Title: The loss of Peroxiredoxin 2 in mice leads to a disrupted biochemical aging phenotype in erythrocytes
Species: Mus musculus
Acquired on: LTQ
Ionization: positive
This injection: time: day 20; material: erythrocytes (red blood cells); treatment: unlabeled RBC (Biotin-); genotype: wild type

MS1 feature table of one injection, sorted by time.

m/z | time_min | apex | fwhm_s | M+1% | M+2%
633.1 | 3.18 | 2.4e4 | 3 | 42 | -
156.1 | 3.18 | 1.9e4 | 5 | - | -
360.3 | 3.18 | 1.7e4 | 3 | - | -
345.0 | 3.18 | 1.5e4 | 3 | - | -
336.4 | 3.18 | 1.1e4 | 8 | - | -
447.1 | 3.18 | 1.0e4 | 3 | - | -
304.2 | 3.19 | 3.0e4 | 2 | - | -
138.2 | 3.19 | 2.9e4 | 6 | - | -
627.7 | 3.19 | 1.7e4 | 3 | - | -
355.2 | 3.19 | 1.3e4 | 2 | - | -
326.3 | 3.19 | 1.0e4 | 2 | - | -
628.6 | 3.20 | 1.1e4 | 4 | 24 | -
177.0 | 3.20 | 3.6e4 | 36 | - | -
320.2 | 3.22 | 1.0e4 | 4 | - | -
189.1 | 3.22 | 2.7e4 | 22 | - | -
172.2 | 3.23 | 6.4e4 | 8 | - | -
520.2 | 3.23 | 5.7e4 | 2 | 18 | -
226.2 | 3.23 | 2.5e4 | 4 | - | -
243.0 | 3.23 | 1.7e4 | 3 | - | -
460.2 | 3.23 | 1.7e4 | 2 | - | -
534.3 | 3.24 | 5.6e4 | 1 | 25 | -
259.2 | 3.24 | 1.4e4 | 6 | - | -
120.2 | 3.24 | 1.1e4 | 21 | - | -
383.3 | 3.25 | 1.2e4 | 8 | - | -
361.1 | 3.26 | 4.8e4 | 2 | 34 | 9
349.1 | 3.27 | 1.8e4 | 2 | - | -
258.1 | 3.27 | 1.2e4 | 9 | - | -
296.2 | 3.27 | 2.4e4 | 2 | - | -
295.2 | 3.27 | 2.1e4 | 3 | - | -
336.7 | 3.27 | 1.1e4 | 5 | - | -
278.3 | 3.29 | 2.9e4 | 19 | - | -
323.2 | 3.30 | 1.7e4 | 4 | - | -
121.1 | 3.31 | 3.0e4 | 13 | - | -
315.2 | 3.31 | 1.7e4 | 3 | - | -
560.2 | 3.32 | 1.3e4 | 2 | 42 | -
411.0 | 3.32 | 4.5e4 | 5 | - | -
302.2 | 3.32 | 1.2e4 | 3 | - | -
411.6 | 3.33 | 5.9e4 | 5 | - | -
564.3 | 3.33 | 4.6e4 | 2 | 20 | -
129.1 | 3.34 | 5.0e4 | 36 | - | -
578.3 | 3.34 | 4.4e4 | 2 | 31 | 5
504.2 | 3.34 | 1.2e4 | 2 | - | -
191.1 | 3.36 | 2.5e4 | 22 | - | -
208.1 | 3.37 | 3.8e4 | 16 | - | -
237.1 | 3.37 | 1.5e4 | 28 | - | -
119.1 | 3.37 | 2.4e4 | 36 | - | -
323.4 | 3.38 | 1.6e4 | 13 | - | -
412.9 | 3.38 | 1.3e4 | 6 | - | -
157.1 | 3.39 | 3.4e4 | 34 | - | -
225.1 | 3.39 | 1.6e4 | 23 | - | -
410.5 | 3.40 | 2.9e4 | 10 | - | -
270.2 | 3.40 | 1.1e4 | 12 | - | -
211.0 | 3.40 | 3.3e4 | 10 | - | -
210.0 | 3.41 | 6.6e4 | 12 | - | -
221.1 | 3.41 | 2.0e4 | 6 | - | -
341.1 | 3.42 | 1.3e4 | 2 | - | -
269.1 | 3.42 | 1.2e4 | 5 | - | -
427.1 | 3.42 | 1.0e4 | 6 | - | -
192.1 | 3.42 | 4.3e4 | 3 | - | -
608.3 | 3.42 | 3.4e4 | 2 | 26 | 13
286.1 | 3.43 | 1.2e4 | 5 | - | -
622.3 | 3.44 | 3.2e4 | 2 | 22 | 9
146.1 | 3.44 | 3.0e4 | 5 | - | -
379.1 | 3.44 | 2.6e4 | 2 | - | -
377.3 | 3.44 | 1.9e4 | 3 | - | -
320.2 | 3.44 | 1.7e4 | 3 | - | -
383.3 | 3.44 | 1.6e4 | 7 | 42 | -
361.2 | 3.44 | 1.1e4 | 2 | - | -
411.1 | 3.45 | 4.7e4 | 6 | - | -
378.2 | 3.45 | 2.5e4 | 3 | - | -
176.0 | 3.46 | 4.8e4 | 7 | - | -
409.1 | 3.46 | 1.9e4 | 12 | - | -
408.4 | 3.46 | 1.1e4 | 6 | - | -
412.0 | 3.47 | 2.9e4 | 5 | - | -
260.0 | 3.47 | 1.5e4 | 9 | - | -
159.1 | 3.48 | 3.3e4 | 22 | - | -
158.2 | 3.48 | 2.4e4 | 10 | - | -
128.2 | 3.48 | 2.1e4 | 7 | - | -
272.1 | 3.48 | 1.5e4 | 5 | - | -
416.6 | 3.48 | 1.0e4 | 2 | - | -
256.1 | 3.50 | 2.1e4 | 35 | - | -
470.0 | 3.50 | 1.3e4 | 3 | - | -
464.0 | 3.50 | 3.9e4 | 2 | 23 | -
453.3 | 3.50 | 1.3e4 | 4 | - | -
411.5 | 3.51 | 6.0e4 | 7 | - | -
175.0 | 3.51 | 4.3e4 | 22 | - | -
335.2 | 3.51 | 3.8e4 | 2 | - | -
163.1 | 3.51 | 3.1e4 | 47 | - | -
178.1 | 3.51 | 3.1e4 | 22 | - | -
652.3 | 3.51 | 2.1e4 | 2 | 26 | -
329.2 | 3.51 | 1.7e4 | 7 | - | -
250.1 | 3.51 | 1.2e4 | 23 | - | -
286.2 | 3.51 | 1.1e4 | 5 | - | -
161.0 | 3.52 | 3.5e4 | 35 | - | -
666.3 | 3.52 | 1.9e4 | 2 | 37 | -
342.2 | 3.53 | 2.1e4 | 2 | - | -
811.0 | 3.53 | 1.9e4 | 16 | - | -
389.2 | 3.53 | 1.3e4 | 1 | - | -
261.3 | 3.53 | 1.1e4 | 2 | - | -
312.0 | 3.54 | 2.7e4 | 7 | - | -
